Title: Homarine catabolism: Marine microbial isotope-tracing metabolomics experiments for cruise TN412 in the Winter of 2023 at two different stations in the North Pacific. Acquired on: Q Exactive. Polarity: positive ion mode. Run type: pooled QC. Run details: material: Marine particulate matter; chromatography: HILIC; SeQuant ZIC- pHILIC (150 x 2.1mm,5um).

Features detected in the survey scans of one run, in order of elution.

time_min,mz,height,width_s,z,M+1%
16.36,74.061,2.0e5,20,-,-
16.36,137.984,8.9e4,16,-,-
16.36,96.056,6.6e4,9,-,-
16.36,112.051,4.9e4,6,-,-
16.36,69.045,4.7e4,9,-,-
16.36,127.073,4.7e4,9,-,-
16.36,77.039,4.4e4,12,-,-
16.36,113.046,3.8e4,9,-,-
16.36,108.056,3.7e4,29,-,-
16.38,88.076,2.9e5,21,-,-
16.39,94.546,4.7e4,27,-,-
16.39,149.117,3.8e4,95,-,-
16.41,140.004,4.2e4,36,-,-
16.42,93.070,6.2e4,34,-,-
16.45,92.037,2.8e5,21,-,-
16.45,234.077,5.4e4,72,-,-
16.47,77.039,5.3e4,25,-,-
16.47,324.077,3.2e4,34,-,-
16.48,309.041,2.4e5,204,-,-
16.50,95.050,1.9e5,12,1,9
16.51,120.973,1.7e5,50,-,-
16.56,354.099,3.1e4,92,-,-
16.58,86.097,7.2e4,78,-,-
16.58,60.058,3.8e4,15,-,-
16.64,74.061,1.8e5,14,-,-
16.66,189.160,2.5e5,19,1,16
16.66,95.050,1.6e5,11,-,-
16.66,115.087,3.1e4,19,-,-
16.69,85.077,1.6e5,5,-,-
16.69,103.087,8.9e4,4,-,-
16.76,133.097,9.0e4,23,-,-
16.76,116.071,7.0e4,40,-,-
16.79,94.546,4.1e4,16,-,-
16.83,128.954,3.2e5,45,-,-
16.87,124.004,5.0e4,16,-,-
16.93,120.973,1.9e5,20,-,-
16.93,95.050,1.6e5,4,-,-
16.94,128.954,3.5e5,32,-,-
16.99,137.984,8.5e4,83,-,-
17.01,92.037,2.9e5,142,-,-
17.02,120.973,1.9e5,7,-,-
17.02,112.051,3.2e4,15,-,-
17.05,98.072,3.2e5,21,-,-
17.09,75.056,2.8e5,13,-,-
17.10,125.082,6.3e4,32,-,-
17.10,198.008,4.4e4,33,-,-
17.12,98.072,3.3e5,67,-,-
17.12,95.050,1.7e5,12,-,-
17.12,85.077,1.6e5,11,-,-
17.12,82.538,1.4e5,26,-,-
17.15,112.062,8.3e4,4,-,-
17.15,136.950,5.5e4,52,-,-
17.16,112.051,3.9e4,17,-,-
17.18,60.045,1.7e5,258,-,-
17.19,75.056,2.8e5,6,-,-
17.21,94.546,5.7e4,36,-,-
17.21,188.942,4.0e4,50,-,-
17.21,136.087,3.8e4,48,-,-
17.22,124.087,1.4e5,88,-,-
17.26,75.056,3.2e5,45,-,-
17.26,62.061,2.6e5,142,-,-
17.26,95.050,1.9e5,8,-,-
17.26,124.004,5.4e4,25,-,-
17.29,74.061,2.2e5,197,-,-
17.30,219.990,6.3e4,185,-,-
17.35,123.056,3.1e4,41,-,-
17.36,122.007,3.1e5,436,-,-
17.36,95.050,2.1e5,6,1,9
17.36,93.070,5.9e4,224,-,-
17.38,143.049,1.4e5,13,-,-
17.43,104.071,3.4e5,5,-,-
17.43,122.970,3.6e4,100,-,-
17.44,245.936,3.5e4,29,-,-
17.44,246.932,3.1e4,53,-,-
17.47,104.071,3.4e5,14,-,-
17.47,120.973,2.0e5,90,-,-
17.47,223.987,5.3e4,142,-,-
17.49,202.922,1.1e5,185,-,-
17.49,268.893,4.1e4,167,-,-
17.52,95.050,2.0e5,8,-,-
17.52,140.004,7.9e4,205,-,-
17.54,112.051,3.9e4,19,-,-
17.57,83.061,2.9e5,20,-,-
17.57,244.935,9.6e4,159,-,-
17.60,121.973,3.2e4,55,-,-
17.61,94.046,3.5e5,63,-,-
17.61,186.944,2.5e5,184,1,15
17.61,62.982,1.1e5,275,-,-
17.61,226.937,8.5e4,158,-,-
17.61,292.908,4.8e4,42,-,-
17.61,168.946,3.6e4,13,-,-
17.61,149.082,3.1e4,33,-,-
17.66,83.061,2.5e5,7,-,-
17.67,95.050,1.9e5,11,-,-
17.67,60.058,5.0e4,40,-,-
17.75,143.049,1.6e5,77,-,-
17.77,261.946,5.6e4,142,-,-
17.77,136.950,4.6e4,14,-,-
17.77,94.546,4.2e4,13,-,-
17.81,95.050,1.8e5,10,-,-
